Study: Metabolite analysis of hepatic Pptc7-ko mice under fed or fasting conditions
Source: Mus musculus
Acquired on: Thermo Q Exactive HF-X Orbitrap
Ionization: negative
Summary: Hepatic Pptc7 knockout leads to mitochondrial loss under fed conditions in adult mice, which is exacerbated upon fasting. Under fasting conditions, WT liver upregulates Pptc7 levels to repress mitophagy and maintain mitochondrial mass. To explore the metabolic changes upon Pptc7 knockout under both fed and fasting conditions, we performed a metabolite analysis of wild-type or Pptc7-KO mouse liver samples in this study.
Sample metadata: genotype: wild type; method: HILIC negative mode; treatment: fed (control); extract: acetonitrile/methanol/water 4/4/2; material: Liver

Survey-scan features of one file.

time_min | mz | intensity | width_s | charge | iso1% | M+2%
6.23 | 116.024 | 1.8e6 | 4 | - | - | -
6.25 | 116.927 | 3.1e6 | 3 | - | - | -
6.27 | 158.081 | 1.7e6 | 82 | - | - | -
6.35 | 517.284 | 2.3e6 | 56 | - | - | -
6.35 | 192.069 | 2.0e6 | 43 | - | - | -
6.35 | 792.549 | 1.2e6 | 20 | 1 | 31 | -
6.35 | 870.526 | 7.1e5 | 17 | - | - | -
6.35 | 379.252 | 6.2e5 | 54 | - | - | -
6.35 | 598.292 | 5.6e5 | 17 | - | - | -
6.36 | 135.970 | 3.5e6 | 16 | - | - | -
6.36 | 116.927 | 3.1e6 | 19 | - | - | -
6.36 | 103.039 | 2.4e6 | 3 | - | - | -
6.36 | 190.054 | 8.8e5 | 20 | - | - | -
6.37 | 85.003 | 2.2e6 | 17 | - | - | -
6.37 | 116.024 | 2.0e6 | 14 | - | - | -
6.37 | 116.933 | 1.6e6 | 7 | - | - | -
6.41 | 155.124 | 5.9e5 | 31 | - | - | -
6.42 | 98.024 | 1.8e6 | 22 | - | - | -
6.42 | 513.527 | 1.3e6 | 15 | 1 | 31 | -
6.42 | 515.031 | 8.6e5 | 15 | - | - | -
6.43 | 485.282 | 1.4e6 | 51 | - | - | -
6.43 | 786.508 | 1.4e6 | 21 | 1 | 50 | -
6.43 | 846.524 | 9.8e5 | 19 | - | - | -
6.44 | 103.039 | 2.1e6 | 42 | - | - | -
6.45 | 135.970 | 3.5e6 | 9 | - | - | -
6.47 | 119.975 | 1.3e6 | 2 | - | - | -
6.48 | 848.540 | 1.1e6 | 17 | 1 | 47 | -
6.49 | 776.523 | 5.6e5 | 11 | - | - | -
6.51 | 84.950 | 3.8e6 | 38 | - | - | -
6.51 | 123.901 | 1.4e6 | 85 | - | - | -
6.55 | 760.492 | 4.8e6 | 13 | 1 | 46 | -
6.55 | 135.970 | 3.5e6 | 29 | - | - | -
6.55 | 768.546 | 3.1e6 | 18 | - | - | -
6.55 | 844.511 | 2.6e6 | 14 | 1 | 51 | -
6.55 | 530.279 | 1.5e6 | 44 | 1 | 34 | -
6.55 | 228.993 | 8.9e5 | 72 | - | - | -
6.55 | 936.473 | 8.6e5 | 6 | 1 | 60 | -
6.55 | 752.523 | 8.0e5 | 13 | 1 | 53 | -
6.55 | 724.987 | 5.9e5 | 19 | - | - | -
6.56 | 119.975 | 1.7e6 | 5 | - | - | -
6.56 | 954.535 | 8.7e5 | 13 | 1 | 44 | -
6.56 | 489.277 | 6.1e5 | 28 | - | - | -
6.58 | 98.024 | 3.2e6 | 13 | - | - | -
6.58 | 91.029 | 1.1e6 | 3 | - | - | -
6.59 | 116.927 | 3.0e6 | 5 | - | - | -
6.59 | 226.996 | 2.6e6 | 157 | - | - | -
6.59 | 724.485 | 7.5e5 | 20 | - | - | -
6.61 | 199.996 | 3.5e6 | 22 | 2 | 18 | -
6.61 | 91.029 | 1.2e6 | 5 | - | - | -
6.62 | 154.875 | 7.4e5 | 22 | - | - | -
6.62 | 146.849 | 6.1e5 | 22 | - | - | -
6.66 | 734.476 | 5.8e5 | 11 | 1 | 53 | -
6.67 | 119.975 | 1.7e6 | 11 | - | - | -
6.67 | 191.019 | 1.4e6 | 85 | - | - | -
6.67 | 820.511 | 9.3e5 | 11 | 1 | 55 | -
6.68 | 116.927 | 2.9e6 | 17 | - | - | -
6.68 | 197.031 | 2.6e6 | 18 | - | - | -
6.68 | 769.553 | 8.3e5 | 20 | - | - | -
6.69 | 98.024 | 2.9e6 | 3 | - | - | -
6.69 | 116.024 | 1.9e6 | 31 | - | - | -
6.69 | 412.825 | 6.0e5 | 27 | - | - | -
6.70 | 111.008 | 3.9e6 | 36 | - | - | -
6.71 | 516.810 | 8.2e5 | 20 | - | - | -
6.72 | 71.013 | 2.5e6 | 34 | - | - | -
6.72 | 494.828 | 1.4e6 | 22 | - | - | -
6.72 | 456.843 | 7.6e5 | 20 | - | - | -
6.72 | 594.787 | 6.1e5 | 20 | - | - | -
6.73 | 85.003 | 2.2e6 | 20 | - | - | -
6.74 | 98.024 | 2.6e6 | 11 | - | - | -
6.76 | 822.526 | 8.2e5 | 10 | 1 | 33 | -
6.78 | 119.975 | 1.5e6 | 15 | - | - | -
6.81 | 712.492 | 3.7e6 | 7 | 1 | 42 | -
6.81 | 313.931 | 1.5e6 | 29 | - | - | -
6.81 | 91.029 | 1.1e6 | 5 | - | - | -
6.81 | 500.278 | 1.1e6 | 30 | - | - | -
6.81 | 796.511 | 7.7e5 | 7 | 1 | 48 | -
6.82 | 98.948 | 5.6e5 | 131 | - | - | -
6.84 | 717.526 | 8.0e5 | 7 | - | - | -
6.86 | 91.029 | 1.2e6 | 5 | - | - | -
6.87 | 85.003 | 2.3e6 | 12 | - | - | -
6.88 | 178.017 | 4.7e6 | 25 | - | - | -
6.88 | 148.969 | 8.3e5 | 33 | - | - | -
6.88 | 214.913 | 8.3e5 | 21 | - | - | -
6.88 | 647.344 | 8.2e5 | 12 | 1 | 48 | -
6.89 | 167.931 | 7.2e5 | 42 | - | - | -
6.89 | 207.994 | 1.7e6 | 11 | 2 | 20 | -
6.89 | 512.269 | 7.9e5 | 16 | - | - | -
6.89 | 688.492 | 5.7e5 | 6 | 1 | 45 | -
6.90 | 235.953 | 4.5e6 | 50 | - | - | -
6.90 | 255.018 | 3.9e6 | 139 | - | - | -
6.90 | 483.096 | 1.5e6 | 7 | 1 | 34 | -
6.90 | 140.907 | 9.0e5 | 9 | - | - | -
6.90 | 208.934 | 8.4e5 | 30 | - | - | -
6.90 | 209.045 | 7.1e5 | 33 | - | - | -
6.90 | 225.994 | 5.7e5 | 26 | - | - | -
6.91 | 123.901 | 2.4e6 | 27 | - | - | -
6.92 | 156.000 | 3.6e6 | 337 | - | - | -
6.92 | 98.024 | 2.3e6 | 4 | - | - | -
6.92 | 524.278 | 1.3e6 | 36 | - | - | -
6.93 | 91.029 | 1.1e6 | 2 | - | - | -
6.93 | 256.019 | 1.1e6 | 52 | - | - | -
6.93 | 141.123 | 6.9e5 | 13 | - | - | -
6.93 | 172.809 | 5.8e5 | 16 | - | - | -
6.95 | 155.946 | 1.3e6 | 24 | 1 | 17 | -
6.96 | 174.961 | 8.2e5 | 23 | - | - | -
6.97 | 156.943 | 9.0e5 | 24 | - | - | -
6.98 | 233.978 | 9.2e5 | 23 | 1 | 25 | -
6.99 | 922.579 | 5.4e5 | 9 | 1 | 60 | -
7.00 | 98.024 | 2.7e6 | 9 | - | - | -
7.00 | 71.013 | 2.5e6 | 19 | - | - | -
7.00 | 946.579 | 9.3e5 | 9 | 1 | 54 | -
7.00 | 476.278 | 6.6e5 | 31 | - | - | -
7.01 | 890.592 | 4.6e6 | 7 | - | - | -
7.01 | 892.606 | 4.4e6 | 7 | 1 | 51 | 22
7.01 | 176.038 | 1.7e6 | 7 | - | - | -
7.01 | 237.091 | 1.4e6 | 20 | 1 | 12 | -
7.01 | 452.278 | 1.4e6 | 33 | 1 | 28 | -
7.01 | 848.563 | 1.1e6 | 7 | - | - | -
7.01 | 867.549 | 1.1e6 | 8 | 1 | 52 | -
7.01 | 792.550 | 9.6e5 | 7 | 1 | 43 | -
7.01 | 480.309 | 9.4e5 | 33 | - | - | -
7.01 | 478.294 | 7.3e5 | 28 | - | - | -
7.01 | 473.282 | 5.7e5 | 15 | 1 | 35 | -
7.01 | 909.550 | 2.8e6 | 5 | 1 | 54 | -
7.02 | 339.078 | 8.0e5 | 19 | - | - | -
7.03 | 891.595 | 2.1e6 | 7 | - | - | -
7.04 | 137.986 | 1.2e6 | 79 | - | - | -
7.04 | 147.029 | 7.0e5 | 141 | - | - | -
7.05 | 170.996 | 4.1e6 | 13 | 1 | 4 | -
7.05 | 881.519 | 2.3e6 | 5 | 1 | 48 | -
7.05 | 871.535 | 1.2e6 | 4 | 1 | 40 | -
7.05 | 794.571 | 9.9e5 | 8 | 1 | 66 | -
7.05 | 851.597 | 5.6e5 | 8 | - | - | -
7.06 | 790.537 | 3.2e6 | 8 | 1 | 56 | -
7.06 | 847.560 | 1.9e6 | 8 | - | - | -
7.06 | 229.155 | 1.2e6 | 8 | 1 | 15 | -
7.06 | 863.561 | 8.2e5 | 13 | - | - | -
7.06 | 293.176 | 5.7e5 | 16 | - | - | -
7.07 | 174.012 | 6.7e5 | 11 | - | - | -
7.07 | 849.573 | 6.5e5 | 8 | - | - | -
7.08 | 766.539 | 3.9e6 | 8 | 1 | 53 | -
7.08 | 838.561 | 3.7e6 | 8 | 1 | 45 | -
7.08 | 162.022 | 3.1e6 | 12 | 1 | 7 | -
7.08 | 823.561 | 1.9e6 | 8 | 1 | 59 | -
7.08 | 116.024 | 1.8e6 | 4 | - | - | -
7.08 | 144.001 | 1.6e6 | 12 | 1 | 15 | -
7.08 | 889.573 | 1.4e6 | 9 | - | - | -
7.08 | 843.549 | 1.0e6 | 8 | 1 | 65 | -
7.08 | 124.987 | 8.0e5 | 11 | - | - | -
7.08 | 318.083 | 7.5e5 | 9 | - | - | -
7.09 | 320.044 | 1.1e6 | 7 | 1 | 15 | -
7.09 | 855.503 | 7.4e5 | 4 | 1 | 59 | -
7.10 | 145.069 | 6.0e5 | 14 | - | - | -
7.10 | 338.055 | 5.8e5 | 10 | - | - | -
7.10 | 845.564 | 5.8e5 | 6 | 1 | 55 | -
7.10 | 768.554 | 2.2e6 | 5 | 1 | 59 | -
7.10 | 825.576 | 1.1e6 | 5 | 1 | 34 | -
7.10 | 148.906 | 9.2e5 | 43 | - | - | -
7.11 | 196.028 | 5.0e6 | 12 | - | - | -
7.11 | 146.027 | 3.7e6 | 13 | - | - | -
7.11 | 770.571 | 2.4e6 | 5 | 1 | 39 | 17
7.11 | 827.594 | 1.2e6 | 4 | 1 | 25 | -
7.11 | 830.591 | 9.1e5 | 7 | 1 | 48 | 27
7.11 | 847.576 | 5.8e5 | 7 | - | - | -
7.11 | 210.982 | 5.4e5 | 12 | - | - | -
7.12 | 861.549 | 4.2e6 | 5 | 1 | 51 | -
7.12 | 116.933 | 2.3e6 | 10 | - | - | -
7.12 | 175.024 | 1.6e6 | 8 | - | - | -
7.12 | 130.930 | 9.9e5 | 39 | - | - | -
7.12 | 740.524 | 9.8e5 | 7 | 1 | 52 | -
7.13 | 91.029 | 1.2e6 | 6 | - | - | -
7.15 | 799.561 | 3.8e6 | 6 | 1 | 51 | -
7.15 | 147.946 | 1.9e6 | 60 | - | - | -
7.15 | 149.944 | 8.8e5 | 46 | - | - | -
7.15 | 141.124 | 7.2e5 | 3 | - | - | -
7.15 | 804.575 | 6.4e5 | 6 | 1 | 49 | -
7.15 | 233.978 | 6.2e5 | 6 | 1 | 23 | -
7.16 | 790.562 | 4.7e6 | 3 | 1 | 43 | -
7.16 | 792.577 | 4.0e6 | 3 | 1 | 44 | 17
7.16 | 819.550 | 2.5e6 | 5 | 1 | 47 | -
7.16 | 898.579 | 2.4e6 | 4 | 1 | 45 | -
7.16 | 788.546 | 1.4e6 | 3 | 1 | 51 | -
7.16 | 802.560 | 1.1e6 | 5 | 1 | 57 | -
7.16 | 716.523 | 7.4e5 | 4 | 1 | 37 | -
7.16 | 103.956 | 6.0e5 | 48 | - | - | -
7.16 | 718.539 | 5.9e5 | 4 | 1 | 38 | -
7.17 | 91.029 | 1.4e6 | 4 | - | - | -
7.17 | 231.005 | 7.5e5 | 9 | - | - | -
7.18 | 233.924 | 2.9e6 | 6 | 1 | 12 | 7
7.19 | 310.902 | 4.2e6 | 5 | - | - | -
7.19 | 292.891 | 4.1e6 | 6 | - | - | -
7.19 | 292.946 | 2.5e6 | 5 | - | - | -
7.19 | 235.953 | 2.5e6 | 8 | - | - | -
7.19 | 234.921 | 2.1e6 | 6 | - | - | -
7.19 | 349.076 | 1.1e6 | 5 | - | - | -
7.19 | 370.868 | 1.1e6 | 5 | 1 | 22 | 19
7.19 | 293.891 | 7.5e5 | 5 | - | - | -
7.19 | 313.931 | 5.7e5 | 8 | - | - | -
7.19 | 311.901 | 6.9e5 | 6 | - | - | -
7.20 | 85.003 | 2.0e6 | 11 | - | - | -
7.21 | 124.001 | 2.8e6 | 183 | 1 | 4 | -
7.21 | 314.928 | 2.6e6 | 8 | - | - | -
7.21 | 254.961 | 1.8e6 | 10 | - | - | -
7.21 | 434.861 | 7.2e5 | 7 | 1 | 26 | -
7.21 | 228.031 | 6.1e5 | 9 | - | - | -
7.21 | 414.887 | 5.5e5 | 8 | 1 | 18 | -
7.22 | 374.894 | 1.0e6 | 7 | 1 | 25 | -
7.22 | 256.019 | 8.8e5 | 11 | - | - | -
7.22 | 336.909 | 8.3e5 | 8 | - | - | -
7.22 | 254.906 | 7.2e5 | 7 | - | - | -
7.22 | 314.873 | 6.8e5 | 6 | - | - | -
7.22 | 396.930 | 6.2e5 | 7 | - | - | -
7.24 | 147.079 | 6.2e5 | 10 | - | - | -
7.26 | 244.897 | 1.7e6 | 7 | - | - | -
7.26 | 120.037 | 9.8e5 | 84 | - | - | -
7.26 | 236.992 | 5.9e5 | 8 | - | - | -
7.27 | 305.023 | 2.4e6 | 10 | 1 | 10 | -
7.27 | 271.940 | 1.7e6 | 10 | - | - | -
7.27 | 148.906 | 1.5e6 | 13 | - | - | -
7.27 | 289.896 | 8.3e5 | 7 | - | - | -
7.27 | 254.948 | 6.3e5 | 6 | - | - | -
7.27 | 387.026 | 6.2e5 | 9 | - | - | -
7.27 | 435.946 | 5.8e5 | 6 | - | - | -
7.27 | 225.994 | 5.7e5 | 10 | - | - | -
7.27 | 305.012 | 5.6e5 | 12 | - | - | -
7.28 | 91.029 | 1.3e6 | 5 | - | - | -
7.29 | 127.896 | 1.1e6 | 16 | - | - | -
7.30 | 85.003 | 2.2e6 | 7 | - | - | -
7.30 | 219.977 | 1.1e6 | 7 | - | - | -
7.30 | 167.931 | 1.0e6 | 12 | - | - | -
7.30 | 140.985 | 8.2e5 | 5 | - | - | -
7.30 | 227.053 | 5.9e5 | 12 | - | - | -
7.31 | 116.024 | 2.3e6 | 2 | - | - | -
7.31 | 102.019 | 1.3e6 | 3 | - | - | -
7.31 | 238.948 | 7.4e5 | 16 | - | - | -
7.31 | 912.576 | 6.9e5 | 3 | 1 | 71 | 29
7.32 | 132.867 | 1.3e6 | 12 | - | - | -
7.32 | 127.896 | 1.1e6 | 3 | - | - | -
7.34 | 888.576 | 1.4e6 | 4 | 1 | 55 | -
7.34 | 184.009 | 1.1e6 | 30 | - | - | -
7.35 | 234.975 | 3.8e6 | 11 | - | - | -
7.35 | 218.958 | 3.4e6 | 19 | - | - | -
7.35 | 374.244 | 8.5e5 | 28 | 1 | 24 | -
7.35 | 230.028 | 8.0e5 | 5 | - | - | -
7.35 | 327.233 | 7.3e5 | 35 | 1 | 27 | -
7.36 | 790.539 | 4.1e6 | 3 | 1 | 46 | 18
7.36 | 862.560 | 1.6e6 | 3 | 1 | 48 | -
7.36 | 946.579 | 1.4e6 | 3 | 1 | 54 | -
7.36 | 236.971 | 1.4e6 | 9 | - | - | -
7.36 | 141.126 | 1.0e6 | 13 | - | - | -
7.36 | 847.560 | 9.1e5 | 3 | 1 | 58 | -
7.36 | 794.570 | 8.9e5 | 4 | 1 | 48 | 19
7.36 | 867.549 | 8.8e5 | 3 | 1 | 62 | 27
7.36 | 174.001 | 5.8e5 | 7 | - | - | -
7.37 | 190.035 | 1.7e6 | 11 | 1 | 8 | -
7.37 | 146.027 | 1.4e6 | 6 | - | - | -
7.38 | 766.539 | 3.3e6 | 3 | 1 | 49 | -
7.38 | 838.560 | 3.1e6 | 3 | 1 | 53 | -
7.38 | 922.578 | 9.3e5 | 3 | 1 | 62 | -
7.38 | 823.561 | 7.3e5 | 3 | - | - | -
7.38 | 843.549 | 7.2e5 | 3 | 1 | 44 | -
7.38 | 303.233 | 6.7e5 | 54 | - | - | -
7.39 | 231.005 | 7.8e5 | 6 | - | - | -
7.40 | 229.044 | 2.9e6 | 7 | 1 | 7 | -
7.40 | 209.968 | 1.8e6 | 6 | - | - | -
7.40 | 127.001 | 1.3e6 | 4 | - | - | -
7.40 | 137.986 | 7.7e5 | 9 | - | - | -
7.40 | 148.906 | 7.2e5 | 3 | - | - | -
7.41 | 79.956 | 1.7e6 | 6 | - | - | -
7.41 | 127.896 | 1.3e6 | 5 | - | - | -
7.41 | 768.553 | 1.1e6 | 3 | 1 | 46 | -
7.41 | 770.570 | 9.9e5 | 3 | 1 | 44 | -
7.41 | 125.990 | 5.8e5 | 5 | - | - | -
7.42 | 151.060 | 3.2e6 | 7 | 1 | 4 | -
7.42 | 102.019 | 1.9e6 | 12 | - | - | -
7.42 | 215.022 | 6.4e5 | 6 | - | - | -
7.43 | 742.539 | 5.0e6 | 3 | 1 | 46 | 29
7.43 | 814.560 | 4.6e6 | 3 | 1 | 50 | -
7.43 | 452.278 | 1.5e6 | 7 | - | - | -
7.43 | 819.549 | 1.4e6 | 3 | 1 | 48 | 27
7.43 | 799.560 | 1.0e6 | 3 | 1 | 44 | -
7.43 | 74.024 | 1.0e6 | 9 | - | - | -
7.43 | 318.083 | 9.1e5 | 7 | - | - | -
7.43 | 166.017 | 8.5e5 | 8 | - | - | -
7.43 | 106.980 | 8.3e5 | 6 | - | - | -
7.43 | 740.523 | 6.7e5 | 3 | 1 | 37 | -
7.43 | 830.592 | 5.8e5 | 3 | 1 | 43 | -
7.44 | 898.579 | 1.3e6 | 3 | 1 | 58 | -
7.46 | 790.560 | 2.5e6 | 3 | 1 | 40 | -
7.46 | 140.985 | 9.2e5 | 4 | - | - | -
7.46 | 788.545 | 7.8e5 | 3 | 1 | 44 | -
7.47 | 792.575 | 2.0e6 | 3 | 1 | 40 | 11
7.48 | 143.020 | 1.4e6 | 36 | - | - | -
7.48 | 91.029 | 1.3e6 | 14 | - | - | -
7.48 | 116.971 | 6.2e5 | 22 | - | - | -
7.49 | 82.953 | 4.0e6 | 26 | - | - | -
7.49 | 116.024 | 2.6e6 | 26 | 1 | 8 | -
7.49 | 317.976 | 2.4e6 | 26 | 1 | 11 | -
7.49 | 85.003 | 2.4e6 | 24 | - | - | -
7.49 | 84.950 | 1.5e6 | 15 | - | - | -
7.49 | 381.009 | 8.5e5 | 18 | - | - | -
7.49 | 782.498 | 5.9e5 | 7 | 1 | 50 | -
7.50 | 299.006 | 2.8e6 | 29 | 1 | 10 | -
7.50 | 148.905 | 1.6e6 | 5 | - | - | -
7.50 | 283.028 | 1.6e6 | 17 | - | - | -
7.50 | 810.529 | 1.4e6 | 7 | 1 | 52 | 24
7.50 | 253.217 | 1.3e6 | 6 | 1 | 19 | -
7.50 | 158.938 | 1.2e6 | 9 | - | - | -
7.51 | 834.529 | 1.3e6 | 8 | 1 | 41 | 22
7.51 | 158.988 | 6.4e5 | 36 | - | - | -
7.53 | 126.904 | 5.5e5 | 5 | - | - | -
7.54 | 127.000 | 1.7e6 | 15 | - | - | -
7.55 | 140.907 | 2.6e6 | 8 | - | - | -
7.55 | 806.498 | 8.5e5 | 7 | - | - | -
7.55 | 220.995 | 5.7e5 | 30 | - | - | -
7.56 | 141.123 | 1.9e6 | 8 | - | - | -
7.56 | 243.062 | 1.7e6 | 6 | 1 | 11 | -
7.56 | 102.019 | 1.2e6 | 3 | - | - | -
7.56 | 227.201 | 1.0e6 | 6 | 1 | 21 | -
7.56 | 140.986 | 9.0e5 | 12 | - | - | -
7.56 | 387.026 | 5.9e5 | 18 | - | - | -
7.57 | 68.013 | 1.6e6 | 338 | - | - | -
7.57 | 147.962 | 6.9e5 | 31 | - | - | -
7.59 | 203.022 | 1.7e6 | 30 | - | - | -
7.60 | 120.037 | 1.2e6 | 16 | - | - | -
7.61 | 116.933 | 3.1e6 | 51 | - | - | -
7.61 | 148.969 | 1.1e6 | 22 | - | - | -
7.61 | 140.984 | 5.8e5 | 14 | - | - | -
7.62 | 102.019 | 1.2e6 | 25 | - | - | -
7.63 | 248.973 | 2.0e6 | 400 | - | - | -
7.63 | 761.581 | 7.3e5 | 8 | 1 | 47 | -
7.63 | 126.904 | 6.3e5 | 5 | - | - | -
7.64 | 167.931 | 1.5e6 | 32 | - | - | -
7.64 | 197.962 | 1.3e6 | 36 | - | - | -
7.64 | 85.999 | 5.9e5 | 23 | - | - | -
7.65 | 141.048 | 7.0e5 | 4 | - | - | -
7.66 | 127.001 | 1.2e6 | 3 | - | - | -
7.66 | 524.278 | 1.1e6 | 4 | 1 | 26 | -
7.66 | 500.278 | 9.0e5 | 4 | 1 | 32 | -
7.66 | 626.346 | 6.9e5 | 15 | - | - | -
7.67 | 73.028 | 1.5e6 | 12 | - | - | -
7.67 | 141.127 | 5.9e5 | 10 | - | - | -
7.68 | 188.017 | 3.6e6 | 7 | - | - | -
7.68 | 229.069 | 9.2e5 | 4 | - | - | -
7.68 | 261.029 | 8.8e5 | 6 | - | - | -
7.68 | 126.904 | 5.8e5 | 2 | - | - | -
7.69 | 120.037 | 1.3e6 | 13 | - | - | -
7.72 | 129.018 | 1.3e6 | 2 | - | - | -
7.72 | 98.948 | 8.1e5 | 33 | - | - | -
7.73 | 132.867 | 4.7e6 | 19 | - | - | -
7.73 | 148.906 | 2.4e6 | 16 | - | - | -
7.73 | 91.029 | 1.3e6 | 15 | - | - | -
7.73 | 126.904 | 6.4e5 | 11 | - | - | -
7.73 | 215.053 | 6.3e5 | 4 | - | - | -
7.73 | 476.278 | 5.5e5 | 4 | 1 | 25 | -
7.74 | 181.050 | 1.9e6 | 3 | 1 | 13 | -
7.76 | 89.077 | 5.2e6 | 2 | - | - | -
7.76 | 281.051 | 4.3e6 | 11 | - | - | -
7.76 | 85.003 | 1.7e6 | 8 | - | - | -
7.76 | 242.078 | 7.0e5 | 6 | - | - | -
7.76 | 285.094 | 6.0e5 | 5 | - | - | -
7.77 | 279.233 | 3.3e6 | 4 | 1 | 25 | -
7.77 | 87.008 | 2.3e6 | 3 | - | - | -
7.77 | 280.067 | 1.4e6 | 10 | - | - | -
7.77 | 329.016 | 5.6e5 | 12 | - | - | -
7.77 | 89.008 | 4.8e6 | 2 | - | - | -
7.79 | 263.040 | 4.0e6 | 11 | 1 | 10 | -
7.79 | 155.873 | 3.4e6 | 28 | - | - | -
7.79 | 261.046 | 2.6e6 | 7 | - | - | -
7.79 | 177.956 | 1.9e6 | 6 | - | - | -
7.79 | 524.278 | 1.2e6 | 4 | - | - | -
7.79 | 500.278 | 9.6e5 | 3 | 1 | 37 | -
7.79 | 179.954 | 9.2e5 | 6 | - | - | -
7.79 | 216.830 | 8.5e5 | 21 | - | - | -
7.79 | 871.690 | 8.4e5 | 3 | 1 | 51 | -
7.79 | 373.060 | 7.6e5 | 7 | - | - | -
7.79 | 403.070 | 6.1e5 | 7 | - | - | -
7.79 | 89.413 | 5.9e5 | 6 | - | - | -
7.80 | 243.968 | 4.5e6 | 6 | 1 | 10 | -
7.80 | 253.217 | 3.6e6 | 4 | 1 | 22 | -
7.80 | 148.990 | 2.3e6 | 8 | - | - | -
7.80 | 214.832 | 2.2e6 | 20 | - | - | -
7.80 | 99.925 | 7.9e5 | 7 | - | - | -
7.81 | 247.013 | 5.1e6 | 8 | 1 | 8 | -
7.81 | 277.024 | 3.8e6 | 5 | 1 | 8 | -
7.81 | 307.034 | 3.6e6 | 5 | 1 | 14 | -
7.81 | 222.011 | 3.6e6 | 3 | - | - | -
7.81 | 298.989 | 3.0e6 | 4 | - | - | -
7.81 | 293.033 | 2.2e6 | 3 | - | - | -
7.81 | 217.011 | 2.2e6 | 4 | - | - | -
7.81 | 313.051 | 2.1e6 | 4 | - | - | -
7.81 | 205.962 | 1.6e6 | 10 | - | - | -
7.81 | 419.048 | 7.0e5 | 5 | - | - | -
7.81 | 425.065 | 6.6e5 | 5 | - | - | -
7.81 | 221.223 | 6.5e5 | 2 | - | - | -
7.81 | 395.054 | 5.5e5 | 4 | - | - | -
7.82 | 186.045 | 4.1e6 | 4 | - | - | -
7.82 | 326.005 | 8.7e5 | 6 | - | - | -
7.82 | 88.595 | 8.5e5 | 4 | - | - | -
7.82 | 608.356 | 7.5e5 | 5 | - | - | -
